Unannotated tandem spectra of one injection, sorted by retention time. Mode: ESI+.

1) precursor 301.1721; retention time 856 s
strong (>30%): 131.071 130.067
medium (5-30%): 285.048 301.169 245.075 77.039

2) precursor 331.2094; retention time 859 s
strong (>30%): 331.210
medium (5-30%): 313.029 98.985 72.082
weak (<5%): 182.926

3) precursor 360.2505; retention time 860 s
strong (>30%): 173.126 86.100
medium (5-30%): 160.127 128.110 129.108 173.137 72.085
weak (<5%): 74.061

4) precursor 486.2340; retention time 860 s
strong (>30%): 120.080 262.102 262.152
weak (<5%): 86.101

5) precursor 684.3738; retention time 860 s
strong (>30%): 684.366 341.010 429.095 355.059
medium (5-30%): 401.001 267.001 221.086 207.030 489.064 341.036 281.055 281.046 266.987
weak (<5%): 73.047 355.084

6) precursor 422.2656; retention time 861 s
strong (>30%): 210.111 251.077 86.096 193.090
medium (5-30%): 136.073 185.170 213.165

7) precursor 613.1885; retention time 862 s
strong (>30%): 613.184
medium (5-30%): 580.118 268.010 356.085 611.217
weak (<5%): 281.044 358.050 357.076

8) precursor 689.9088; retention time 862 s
strong (>30%): 147.098
medium (5-30%): 55.057 73.071

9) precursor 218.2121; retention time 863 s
strong (>30%): 200.128
medium (5-30%): 84.084 156.108 218.210 128.109 70.069 148.967
weak (<5%): 72.083 152.103 84.966

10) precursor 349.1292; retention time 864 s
strong (>30%): 304.126
medium (5-30%): 340.117 290.146 349.129 254.103 207.041 91.056 121.993 256.102

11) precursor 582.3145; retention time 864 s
strong (>30%): 229.154 582.323 70.065
medium (5-30%): 102.053 86.096

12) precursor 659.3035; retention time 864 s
strong (>30%): 231.097 288.115 435.189 659.298
medium (5-30%): 372.191 120.081 155.079 70.067 429.214 127.089 344.206
weak (<5%): 213.086 197.129 641.279

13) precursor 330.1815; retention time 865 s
strong (>30%): 216.105 70.067 233.128
medium (5-30%): 143.076 212.861 174.088 98.980 233.135 72.086 86.093 74.930 130.070

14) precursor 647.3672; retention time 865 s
strong (>30%): 221.125 229.155 249.119
medium (5-30%): 419.219 348.180

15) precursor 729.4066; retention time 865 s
strong (>30%): 729.397
medium (5-30%): 727.083

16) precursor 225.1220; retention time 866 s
strong (>30%): 192.996 209.027
medium (5-30%): 164.962 207.030 191.008 77.036 133.009 55.937 162.952
weak (<5%): 166.055

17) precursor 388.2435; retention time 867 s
strong (>30%): 266.997 355.072 73.050
medium (5-30%): 250.966 291.174 281.056 355.058 129.054 281.036 133.018 245.131 371.092 120.081 250.991 129.061 184.095 265.020
weak (<5%): 149.040 268.973 101.067

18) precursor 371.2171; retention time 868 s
strong (>30%): 267.000 355.071 250.967
medium (5-30%): 73.048 248.988 281.049 265.021 222.937 285.007 207.000 207.031 178.962 149.047
weak (<5%): 129.053 133.016 339.055 191.004

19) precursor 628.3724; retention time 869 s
strong (>30%): 400.234 513.316
medium (5-30%): 328.187 187.111 399.246 70.063 329.181 329.197 300.198 215.107 169.096
weak (<5%): 299.221

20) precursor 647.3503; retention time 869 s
strong (>30%): 647.356
medium (5-30%): 263.145
weak (<5%): 70.069

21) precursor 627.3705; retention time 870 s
strong (>30%): 399.226 512.301
medium (5-30%): 328.178 187.108 215.098 300.197 86.099 328.201 215.111 484.316 300.160 512.357 310.165 229.164 627.361 284.185 371.241
weak (<5%): 413.280 399.250 116.072

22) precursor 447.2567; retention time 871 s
strong (>30%): 447.262
medium (5-30%): 297.128 223.057

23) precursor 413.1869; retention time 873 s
strong (>30%): 301.131

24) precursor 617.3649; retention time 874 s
strong (>30%): 355.225 263.140
medium (5-30%): 101.073 227.169 373.172 199.182 355.239 70.069

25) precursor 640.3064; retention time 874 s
strong (>30%): 269.126 212.105
weak (<5%): 70.069

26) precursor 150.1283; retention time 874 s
strong (>30%): 62.985 77.039
medium (5-30%): 90.978 72.939 104.005 90.902 79.051 60.988 88.018
weak (<5%): 93.058 66.042 63.945

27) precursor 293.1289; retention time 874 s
strong (>30%): 293.125 233.107
medium (5-30%): 231.098 234.113 232.097 219.086 247.125 204.080 149.024 275.116 167.075 120.085 232.110 154.063 230.093 230.078 218.089 206.094 195.091
weak (<5%): 181.051 130.070 210.830 235.118 235.137 206.080 91.056 130.065 56.970

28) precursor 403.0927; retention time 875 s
strong (>30%): 385.077 295.073 367.069
medium (5-30%): 296.064 295.089 111.008 266.092 313.089 276.030 240.080 341.087 341.101 151.054 367.046 92.054 294.030 294.044

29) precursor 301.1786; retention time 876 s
strong (>30%): 72.083 128.064 142.081 127.002 127.012 118.916 283.062
medium (5-30%): 70.067

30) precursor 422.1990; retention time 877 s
strong (>30%): 301.176 231.173
medium (5-30%): 157.100 255.180 213.157 273.184 171.106 283.164 193.083 162.929 149.095 231.132

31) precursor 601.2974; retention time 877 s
strong (>30%): 441.212 486.240 120.083 262.118 601.306 458.244 196.062 487.216 486.217
medium (5-30%): 217.097 344.199 197.131 263.101 372.201 213.089 377.176 372.185 234.128 181.058 230.112 584.258 584.273 245.097 372.158 343.122 584.231 70.068 171.080

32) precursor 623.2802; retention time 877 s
strong (>30%): 623.282
medium (5-30%): 526.234 509.207 246.118 412.176 366.193
weak (<5%): 437.218 508.211

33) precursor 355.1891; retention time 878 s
strong (>30%): 267.003 265.081 263.068 250.965
medium (5-30%): 237.093 73.047 154.053 165.070 145.030 130.068
weak (<5%): 151.078

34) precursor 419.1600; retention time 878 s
strong (>30%): 419.165 291.119 291.108 401.143 206.097
medium (5-30%): 193.085 149.019 205.088 257.101 192.081 339.123 337.125 285.096 252.101 83.050 71.084 111.040 111.048 243.094 57.072
weak (<5%): 173.132

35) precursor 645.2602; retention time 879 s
strong (>30%): 441.158 434.136 636.867 330.110 339.126 625.252 147.096
medium (5-30%): 609.178 217.079

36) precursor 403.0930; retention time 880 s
strong (>30%): 403.092 367.071
medium (5-30%): 385.093 295.090 385.069 296.068 313.095 295.071 65.042 239.062
weak (<5%): 240.090 276.022

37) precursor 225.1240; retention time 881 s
strong (>30%): 182.084 209.028 192.998
medium (5-30%): 154.064 181.081 181.070 167.068 127.057 164.969 183.092 166.986 77.035 155.072
weak (<5%): 191.016 130.927

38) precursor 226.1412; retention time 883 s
strong (>30%): 183.085 182.080 226.138
medium (5-30%): 193.980 155.082
weak (<5%): 193.998 155.068

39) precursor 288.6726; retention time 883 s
strong (>30%): 86.100 120.077 227.181
medium (5-30%): 197.126 201.873 201.883 70.071

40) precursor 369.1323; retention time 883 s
strong (>30%): 284.112 149.024 328.104 311.154
medium (5-30%): 327.101 283.107 56.966 99.947

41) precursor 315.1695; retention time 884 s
strong (>30%): 315.171 190.120
medium (5-30%): 131.051 119.076 172.110 91.052 287.172 103.061 181.096 153.097 58.070 70.069 143.022
weak (<5%): 70.063 153.109 200.105 297.142

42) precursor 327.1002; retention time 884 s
strong (>30%): 98.984 215.022 233.029 152.055
medium (5-30%): 80.976 327.099 291.057 153.070 283.106 77.039 59.051 228.098 299.098 202.076 215.037

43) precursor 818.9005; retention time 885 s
strong (>30%): 225.097
medium (5-30%): 120.078

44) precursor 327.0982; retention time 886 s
strong (>30%): 98.984 152.056 251.042 168.056
medium (5-30%): 233.032 187.034 227.178 215.016 152.068 105.075 283.115 233.048

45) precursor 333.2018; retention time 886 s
strong (>30%): 160.132 74.060 86.095
medium (5-30%): 156.061 138.054 166.971 146.088 174.065
weak (<5%): 56.053

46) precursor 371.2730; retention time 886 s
strong (>30%): 266.997 250.967 73.048
medium (5-30%): 355.070 265.022 248.988 281.052 222.932 207.029 205.014 178.966
weak (<5%): 190.998 144.102

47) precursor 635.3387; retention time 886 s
strong (>30%): 376.196 263.096 489.259 235.111 235.100 560.325 263.114
medium (5-30%): 560.297 560.280 489.276 376.167
weak (<5%): 227.180 190.093

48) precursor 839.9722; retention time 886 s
strong (>30%): 839.950 839.999
medium (5-30%): 839.976
weak (<5%): 839.455

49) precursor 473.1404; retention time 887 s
strong (>30%): 473.142 248.068
medium (5-30%): 70.066 86.099

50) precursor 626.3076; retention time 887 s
strong (>30%): 608.292 179.053 283.195 609.292
medium (5-30%): 183.107 283.205

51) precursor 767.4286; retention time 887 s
strong (>30%): 636.329 767.436 328.225
medium (5-30%): 749.416 422.199 353.179 169.135 440.212 197.132 608.353 284.161 415.257 537.282 225.124 198.088 519.247
weak (<5%): 415.234 537.255 608.309 422.215 618.319

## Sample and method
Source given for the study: vinegar
Mass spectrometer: Agilent 5977B,  TripleTOF5600
Material: commercial vinegar
Project: Comprehensive Metabolomic Comparison of Five Cereal Vinegars Using Non-Targeted and Chemical Isotope Labeling LC-MS Analysis
Tags: GC-MS, LC-MS
